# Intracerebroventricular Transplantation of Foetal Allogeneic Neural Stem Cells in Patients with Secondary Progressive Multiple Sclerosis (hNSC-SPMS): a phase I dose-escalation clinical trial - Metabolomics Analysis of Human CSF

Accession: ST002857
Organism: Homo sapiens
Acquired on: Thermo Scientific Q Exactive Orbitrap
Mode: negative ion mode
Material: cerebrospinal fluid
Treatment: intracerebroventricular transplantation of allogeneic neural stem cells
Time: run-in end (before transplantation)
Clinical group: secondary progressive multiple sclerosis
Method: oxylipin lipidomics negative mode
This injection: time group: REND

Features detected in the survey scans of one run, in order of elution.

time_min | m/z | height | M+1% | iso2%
1.03 | 168.066 | 2.1e4 | - | -
1.04 | 136.909 | 4.9e4 | - | -
1.04 | 119.060 | 4.3e4 | - | -
1.04 | 225.897 | 4.2e4 | - | -
1.04 | 661.998 | 3.0e4 | - | -
1.04 | 194.924 | 2.2e4 | - | -
1.04 | 164.956 | 4.9e4 | - | -
1.04 | 197.902 | 4.7e4 | - | -
1.04 | 186.929 | 4.0e4 | - | -
1.04 | 660.001 | 3.2e4 | - | -
1.04 | 281.969 | 2.6e4 | - | -
1.04 | 297.244 | 2.5e4 | - | -
1.04 | 379.907 | 2.4e4 | - | -
1.04 | 155.071 | 2.2e4 | - | -
1.04 | 179.071 | 2.1e4 | - | -
1.05 | 190.054 | 5.2e4 | - | -
1.05 | 287.942 | 3.4e4 | - | -
1.05 | 122.024 | 2.2e4 | - | -
1.06 | 158.082 | 5.1e4 | - | -
1.06 | 139.907 | 4.1e4 | - | -
1.06 | 258.038 | 3.2e4 | - | -
1.06 | 182.896 | 3.0e4 | - | -
1.06 | 190.050 | 2.6e4 | - | -
1.06 | 108.055 | 2.2e4 | - | -
1.06 | 144.045 | 5.9e4 | - | -
1.06 | 136.893 | 4.5e4 | - | -
1.06 | 156.959 | 3.1e4 | - | -
1.06 | 328.904 | 2.3e4 | - | -
1.06 | 160.040 | 2.2e4 | - | -
1.07 | 191.057 | 2.3e4 | - | -
1.07 | 122.060 | 2.1e4 | - | -
1.07 | 200.094 | 2.0e4 | - | -
1.08 | 186.856 | 2.3e4 | - | -
1.08 | 383.977 | 1.0e5 | - | -
1.08 | 261.978 | 6.9e4 | - | -
1.08 | 227.054 | 3.8e4 | - | -
1.08 | 251.950 | 3.5e4 | - | -
1.08 | 315.001 | 2.8e4 | - | -
1.08 | 241.921 | 2.5e4 | - | -
1.08 | 204.089 | 2.2e4 | - | -
1.08 | 132.066 | 2.1e4 | - | -
1.09 | 229.069 | 2.8e5 | 11 | -
1.09 | 257.101 | 2.7e5 | - | -
1.09 | 177.011 | 1.4e5 | - | -
1.09 | 206.951 | 1.1e5 | - | -
1.09 | 172.990 | 8.5e4 | - | -
1.09 | 259.999 | 8.5e4 | - | -
1.09 | 216.980 | 7.9e4 | - | -
1.09 | 237.015 | 7.2e4 | - | -
1.09 | 209.950 | 7.1e4 | - | -
1.09 | 201.077 | 6.8e4 | - | -
1.09 | 361.995 | 6.8e4 | - | -
1.09 | 288.031 | 6.1e4 | - | -
1.09 | 236.985 | 5.1e4 | - | -
1.09 | 219.979 | 4.8e4 | - | -
1.09 | 253.031 | 3.5e4 | - | -
1.09 | 237.005 | 3.4e4 | - | -
1.09 | 321.018 | 2.9e4 | - | -
1.09 | 286.970 | 2.4e4 | - | -
1.09 | 227.093 | 2.3e4 | - | -
1.09 | 199.978 | 2.3e4 | - | -
1.10 | 175.988 | 5.2e4 | - | -
1.10 | 205.030 | 3.4e4 | - | -
1.10 | 256.974 | 3.4e4 | - | -
1.10 | 327.974 | 2.3e4 | - | -
1.10 | 241.039 | 2.2e4 | - | -
1.10 | 243.081 | 2.0e5 | 12 | -
1.10 | 241.085 | 1.2e5 | - | -
1.10 | 247.014 | 1.2e5 | - | -
1.10 | 224.032 | 5.2e4 | - | -
1.10 | 158.035 | 2.2e4 | - | -
1.10 | 170.082 | 2.1e4 | - | -
1.11 | 189.957 | 5.1e4 | - | -
1.11 | 269.101 | 3.6e4 | - | -
1.11 | 232.120 | 2.6e4 | - | -
1.11 | 198.078 | 2.5e4 | - | -
1.11 | 596.011 | 2.3e4 | - | -
1.12 | 186.856 | 2.0e4 | - | -
1.12 | 136.894 | 4.4e4 | - | -
1.12 | 179.841 | 2.5e4 | - | -
1.12 | 137.046 | 2.5e4 | - | -
1.12 | 200.094 | 2.2e4 | - | -
1.12 | 139.087 | 2.1e4 | - | -
1.13 | 163.051 | 2.1e4 | - | -
1.13 | 221.842 | 2.1e4 | - | -
1.14 | 122.024 | 2.4e4 | - | -
1.14 | 263.104 | 1.7e5 | 13 | -
1.14 | 228.089 | 2.3e4 | - | -
1.14 | 251.115 | 2.3e4 | - | -
1.14 | 155.071 | 2.3e4 | - | -
1.14 | 201.113 | 2.1e4 | - | -
1.14 | 214.073 | 2.1e4 | - | -
1.15 | 261.942 | 2.1e5 | - | -
1.15 | 190.073 | 2.7e4 | - | -
1.15 | 280.990 | 2.5e4 | - | -
1.15 | 205.073 | 2.4e4 | - | -
1.15 | 148.949 | 2.2e4 | - | -
1.15 | 174.077 | 2.1e4 | - | -
1.16 | 129.045 | 2.3e4 | - | -
1.16 | 164.895 | 3.8e4 | - | -
1.16 | 212.002 | 2.2e4 | - | -
1.16 | 223.120 | 2.1e4 | - | -
1.17 | 244.998 | 4.5e4 | - | -
1.17 | 297.901 | 3.9e4 | - | -
1.17 | 154.995 | 2.6e4 | - | -
1.17 | 171.946 | 2.3e4 | - | -
1.17 | 274.986 | 2.2e4 | - | -
1.17 | 327.975 | 2.0e4 | - | -
1.18 | 173.081 | 1.1e5 | - | -
1.18 | 386.220 | 4.2e4 | - | -
1.18 | 118.965 | 2.6e4 | - | -
1.18 | 273.136 | 2.1e4 | - | -
1.18 | 200.949 | 3.3e4 | - | -
1.18 | 170.833 | 3.0e4 | - | -
1.18 | 328.904 | 2.1e4 | - | -
1.18 | 223.918 | 2.1e4 | - | -
1.20 | 122.060 | 2.1e4 | - | -
1.21 | 237.099 | 2.0e4 | - | -
1.22 | 225.008 | 2.4e5 | - | -
1.22 | 187.014 | 6.9e4 | - | -
1.22 | 227.004 | 2.5e4 | - | -
1.22 | 169.086 | 2.4e4 | - | -
1.22 | 271.228 | 2.1e4 | - | -
1.22 | 241.069 | 5.1e4 | - | -
1.23 | 197.043 | 9.7e4 | - | -
1.23 | 259.014 | 3.6e4 | - | -
1.23 | 226.007 | 3.2e4 | - | -
1.23 | 397.889 | 2.2e4 | - | -
1.23 | 180.114 | 2.1e4 | - | -
1.23 | 143.034 | 2.1e4 | - | -
1.24 | 661.998 | 2.6e4 | - | -
1.24 | 189.113 | 2.5e4 | - | -
1.25 | 249.038 | 7.3e4 | - | -
1.25 | 181.050 | 7.0e4 | - | -
1.25 | 137.060 | 5.5e4 | - | -
1.25 | 177.103 | 2.2e4 | - | -
1.25 | 283.265 | 2.1e4 | - | -
1.26 | 152.978 | 6.1e4 | - | -
1.26 | 150.982 | 4.4e4 | - | -
1.26 | 390.077 | 2.1e4 | - | -
1.26 | 146.922 | 6.9e4 | - | -
1.26 | 596.011 | 2.9e4 | - | -
1.26 | 209.833 | 2.3e4 | - | -
1.26 | 257.176 | 2.1e4 | - | -
1.26 | 159.878 | 2.1e4 | - | -
1.26 | 121.059 | 2.0e4 | - | -
1.27 | 245.983 | 2.5e4 | - | -
1.27 | 134.987 | 2.4e4 | - | -
1.28 | 213.113 | 2.3e4 | - | -
1.28 | 140.082 | 2.9e4 | - | -
1.28 | 198.936 | 2.4e4 | - | -
1.28 | 178.993 | 2.2e4 | - | -
1.28 | 223.918 | 2.0e4 | - | -
1.29 | 156.999 | 2.4e4 | - | -
1.30 | 177.844 | 2.1e4 | - | -
1.31 | 103.919 | 1.2e5 | - | -
1.32 | 185.027 | 1.1e5 | - | -
1.32 | 181.897 | 5.0e4 | - | -
1.32 | 114.935 | 4.3e4 | - | -
1.32 | 186.113 | 3.2e4 | - | -
1.32 | 140.071 | 1.2e5 | - | -
1.32 | 365.888 | 3.1e4 | - | -
1.32 | 227.093 | 2.2e4 | - | -
1.32 | 232.120 | 2.1e4 | - | -
1.32 | 163.846 | 2.1e4 | - | -
1.34 | 224.031 | 5.1e4 | - | -
1.34 | 229.874 | 3.5e4 | - | -
1.34 | 660.001 | 2.8e4 | - | -
1.34 | 329.901 | 2.8e4 | - | -
1.34 | 161.849 | 2.2e4 | - | -
1.34 | 216.854 | 2.1e4 | - | -
1.34 | 178.993 | 2.1e4 | - | -
1.34 | 215.868 | 2.6e4 | - | -
1.34 | 258.979 | 2.3e4 | - | -
1.34 | 271.228 | 2.2e4 | - | -
1.34 | 198.078 | 2.0e4 | - | -
1.35 | 136.894 | 3.8e4 | - | -
1.35 | 252.136 | 2.5e4 | - | -
1.35 | 218.947 | 2.0e4 | - | -
1.36 | 175.959 | 2.2e4 | - | -
1.36 | 341.908 | 2.1e4 | - | -
1.36 | 176.998 | 2.7e4 | - | -
1.37 | 178.977 | 1.9e5 | - | -
1.37 | 339.920 | 3.2e4 | - | -
1.37 | 217.866 | 2.0e4 | - | -
1.38 | 207.114 | 3.2e4 | - | -
1.38 | 255.135 | 3.1e4 | - | -
1.38 | 352.854 | 2.5e4 | - | -
1.38 | 242.056 | 2.1e4 | - | -
1.38 | 213.124 | 2.0e4 | - | -
1.39 | 235.926 | 2.0e5 | - | -
1.39 | 183.912 | 4.7e4 | - | -
1.39 | 309.857 | 2.5e4 | - | -
1.40 | 233.947 | 5.1e4 | - | -
1.40 | 189.008 | 3.6e4 | - | -
1.40 | 210.125 | 3.0e4 | - | -
1.40 | 207.931 | 2.3e5 | - | -
1.40 | 180.973 | 1.1e5 | - | -
1.40 | 239.903 | 8.1e4 | - | -
1.40 | 146.922 | 7.4e4 | - | -
1.40 | 124.039 | 6.2e4 | - | -
1.40 | 145.930 | 5.8e4 | - | -
1.40 | 132.066 | 2.9e4 | - | -
1.41 | 179.936 | 1.2e5 | - | -
1.41 | 102.948 | 6.4e4 | - | -
1.41 | 206.972 | 4.7e4 | - | -
1.41 | 139.087 | 2.8e4 | - | -
1.41 | 225.001 | 2.2e4 | - | -
1.41 | 125.898 | 2.1e4 | - | -
1.42 | 224.032 | 5.5e4 | - | -
1.42 | 144.958 | 5.0e4 | - | -
1.42 | 166.910 | 2.1e4 | - | -
1.42 | 328.904 | 2.1e4 | - | -
1.43 | 188.949 | 4.6e4 | - | -
1.43 | 187.941 | 2.6e4 | - | -
1.43 | 190.928 | 1.5e5 | - | -
1.43 | 241.119 | 3.9e4 | - | -
1.43 | 257.914 | 3.8e4 | - | -
1.43 | 204.993 | 2.3e4 | - | -
1.44 | 137.071 | 1.9e5 | - | -
1.44 | 108.044 | 6.3e4 | - | -
1.44 | 303.989 | 4.0e4 | - | -
1.44 | 184.097 | 3.6e4 | - | -
1.44 | 209.129 | 3.0e4 | - | -
1.44 | 163.941 | 2.2e4 | - | -
1.45 | 127.087 | 2.1e5 | - | -
1.45 | 169.098 | 7.2e4 | - | -
1.45 | 175.087 | 2.2e4 | - | -
1.45 | 283.265 | 2.1e4 | - | -
1.45 | 551.149 | 2.3e4 | - | -
1.46 | 157.097 | 3.4e4 | - | -
1.47 | 181.098 | 7.0e4 | - | -
1.47 | 291.885 | 6.7e4 | - | -
1.47 | 329.859 | 6.2e4 | - | -
1.47 | 403.972 | 5.7e4 | - | -
1.47 | 152.082 | 4.0e4 | - | -
1.47 | 328.995 | 3.5e4 | - | -
1.47 | 146.024 | 2.9e4 | - | -
1.47 | 447.918 | 2.6e4 | - | -
1.47 | 447.065 | 2.3e4 | - | -
1.47 | 331.856 | 2.3e4 | - | -
1.47 | 180.923 | 2.2e4 | - | -
1.47 | 316.948 | 2.1e4 | - | -
1.47 | 257.176 | 2.1e4 | - | -
1.47 | 390.077 | 2.0e4 | - | -
1.48 | 347.920 | 4.2e4 | - | -
1.48 | 337.891 | 3.7e4 | - | -
1.48 | 293.883 | 3.6e4 | - | -
1.48 | 469.942 | 2.9e4 | - | -
1.48 | 319.925 | 2.1e4 | - | -
1.49 | 411.959 | 1.4e5 | 18 | -
1.49 | 355.969 | 6.2e4 | - | -
1.49 | 407.931 | 2.5e4 | - | -
1.49 | 357.966 | 2.5e4 | - | -
1.49 | 286.970 | 2.1e4 | - | -
1.49 | 167.019 | 1.1e5 | - | -
1.49 | 479.971 | 5.5e4 | - | -
1.49 | 302.996 | 5.1e4 | - | -
1.49 | 255.953 | 4.7e4 | - | -
1.49 | 284.956 | 3.4e4 | - | -
1.49 | 128.071 | 3.3e4 | - | -
1.49 | 301.959 | 2.5e4 | - | -
1.49 | 307.948 | 2.2e4 | - | -
1.49 | 369.985 | 2.2e4 | - | -
1.50 | 213.025 | 2.3e5 | - | -
1.50 | 311.943 | 2.0e5 | - | -
1.50 | 329.954 | 1.6e5 | - | -
1.50 | 312.951 | 1.6e5 | - | -
1.50 | 357.949 | 9.7e4 | - | -
1.50 | 301.914 | 7.8e4 | - | -
1.50 | 315.949 | 5.5e4 | - | -
1.50 | 345.941 | 2.9e4 | - | -
1.51 | 301.000 | 6.3e4 | - | -
1.51 | 182.082 | 3.5e4 | - | -
1.51 | 303.911 | 2.9e4 | - | -
1.51 | 302.922 | 2.9e4 | - | -
1.51 | 339.888 | 2.4e4 | - | -
1.51 | 275.001 | 2.3e4 | - | -
1.51 | 146.960 | 1.6e5 | - | -
1.51 | 283.948 | 4.4e4 | - | -
1.52 | 327.862 | 6.3e4 | - | -
1.52 | 151.087 | 5.7e4 | - | -
1.52 | 190.949 | 2.3e4 | - | -
1.53 | 172.097 | 2.6e4 | - | -
1.53 | 138.055 | 1.2e5 | - | -
1.53 | 256.131 | 2.2e4 | - | -
1.53 | 170.082 | 2.2e4 | - | -
1.53 | 237.136 | 2.1e4 | - | -
1.53 | 186.865 | 2.1e4 | - | -
1.54 | 153.066 | 9.3e4 | - | -
1.54 | 143.045 | 9.1e4 | - | -
1.54 | 153.102 | 7.0e4 | - | -
1.54 | 211.109 | 2.7e4 | - | -
1.54 | 104.042 | 2.4e4 | - | -
1.54 | 216.967 | 2.1e4 | - | -
1.54 | 129.045 | 2.1e4 | - | -
1.55 | 155.082 | 1.4e5 | - | -
1.55 | 191.082 | 3.5e4 | - | -
1.55 | 123.945 | 2.9e4 | - | -
1.55 | 151.070 | 2.5e4 | - | -
1.55 | 177.103 | 2.3e4 | - | -
1.55 | 248.141 | 3.1e4 | - | -
1.55 | 152.904 | 2.6e4 | - | -
1.55 | 250.120 | 2.5e4 | - | -
1.56 | 194.093 | 1.2e5 | - | -
1.56 | 206.093 | 9.1e4 | - | -
1.56 | 225.124 | 3.1e4 | - | -
1.56 | 152.071 | 3.0e4 | - | -
1.56 | 117.045 | 2.3e4 | - | -
1.56 | 176.998 | 2.2e4 | - | -
1.57 | 235.120 | 5.1e4 | - | -
1.57 | 198.088 | 4.1e4 | - | -
1.57 | 205.098 | 2.4e4 | - | -
1.57 | 175.087 | 2.2e4 | - | -
1.57 | 365.888 | 2.4e4 | - | -
1.58 | 208.109 | 7.4e4 | - | -
1.58 | 196.885 | 2.2e4 | - | -
1.59 | 193.098 | 4.2e4 | - | -
1.59 | 157.061 | 4.1e4 | - | -
1.59 | 234.125 | 3.5e4 | - | -
1.59 | 241.892 | 3.2e4 | - | -
1.59 | 185.093 | 3.0e4 | - | -
1.59 | 132.044 | 2.4e4 | - | -
1.59 | 155.071 | 2.1e4 | - | -
1.60 | 146.081 | 4.0e4 | - | -
1.60 | 177.066 | 3.6e4 | - | -
1.60 | 122.060 | 2.3e4 | - | -
1.61 | 131.070 | 2.3e5 | - | -
1.61 | 111.055 | 5.4e4 | - | -
1.61 | 202.108 | 2.9e4 | - | -
1.61 | 246.125 | 2.3e4 | - | -
1.61 | 129.066 | 3.7e4 | - | -
1.62 | 163.941 | 2.2e4 | - | -
1.63 | 207.125 | 2.4e4 | - | -
1.63 | 307.856 | 5.2e4 | - | -
1.63 | 205.839 | 3.7e4 | - | -
1.63 | 245.983 | 2.8e4 | - | -
1.63 | 661.998 | 2.1e4 | - | -
1.64 | 149.071 | 1.4e5 | - | -
1.64 | 218.093 | 3.5e4 | - | -
1.64 | 218.947 | 2.5e4 | - | -
1.64 | 238.120 | 2.4e4 | - | -
1.64 | 223.109 | 2.3e4 | - | -
1.64 | 134.987 | 2.3e4 | - | -
1.64 | 266.151 | 2.0e4 | - | -
1.65 | 146.938 | 1.9e5 | - | -
1.65 | 197.808 | 4.6e4 | - | -
1.65 | 170.093 | 4.5e4 | - | -
1.65 | 195.810 | 4.1e4 | - | -
1.65 | 310.855 | 3.8e4 | - | -
1.65 | 207.836 | 3.8e4 | - | -
1.65 | 224.104 | 3.5e4 | - | -
1.65 | 278.854 | 2.9e4 | - | -
1.65 | 123.055 | 2.1e5 | - | -
1.65 | 165.066 | 9.6e4 | - | -
1.65 | 187.007 | 7.9e4 | - | -
1.65 | 149.035 | 3.0e4 | - | -
1.65 | 596.011 | 2.7e4 | - | -
1.65 | 258.979 | 2.5e4 | - | -
1.65 | 199.805 | 2.4e4 | - | -
1.66 | 151.050 | 1.3e5 | - | -
1.66 | 190.062 | 2.8e4 | - | -
1.66 | 215.868 | 2.3e4 | - | -
1.67 | 186.067 | 2.4e4 | - | -
1.67 | 154.098 | 3.9e4 | - | -
1.67 | 212.104 | 2.9e4 | - | -
1.67 | 242.056 | 2.1e4 | - | -
1.68 | 240.911 | 2.4e4 | - | -
1.70 | 135.019 | 2.0e4 | - | -
1.70 | 167.082 | 9.9e4 | - | -
1.70 | 141.066 | 9.0e4 | - | -
1.70 | 179.082 | 7.0e4 | - | -
1.70 | 202.098 | 5.3e4 | - | -
1.70 | 247.120 | 5.1e4 | - | -
1.70 | 138.030 | 2.9e4 | - | -
1.70 | 141.030 | 2.6e4 | - | -
1.70 | 163.051 | 2.4e4 | - | -
1.70 | 181.061 | 2.3e4 | - | -
1.71 | 135.055 | 8.5e4 | - | -
1.71 | 147.056 | 6.8e4 | - | -
1.71 | 197.093 | 5.6e4 | - | -
1.71 | 232.109 | 3.4e4 | - | -
1.71 | 209.093 | 3.0e4 | - | -
1.71 | 217.073 | 2.3e4 | - | -
1.72 | 119.034 | 7.0e4 | - | -
1.72 | 196.109 | 6.2e4 | - | -
1.72 | 151.039 | 3.9e4 | - | -
1.72 | 143.082 | 3.6e4 | - | -
1.72 | 229.874 | 2.9e4 | - | -
1.72 | 172.051 | 2.6e4 | - | -
1.72 | 156.077 | 2.1e4 | - | -
1.72 | 136.016 | 2.8e4 | - | -
1.72 | 199.108 | 2.2e4 | - | -
1.72 | 208.073 | 2.1e4 | - | -
1.73 | 126.055 | 1.5e5 | - | -
1.73 | 163.087 | 7.2e4 | - | -
1.73 | 179.101 | 4.9e4 | - | -
1.73 | 117.045 | 2.4e4 | - | -
1.73 | 250.120 | 2.2e4 | - | -
1.74 | 171.077 | 3.9e4 | - | -
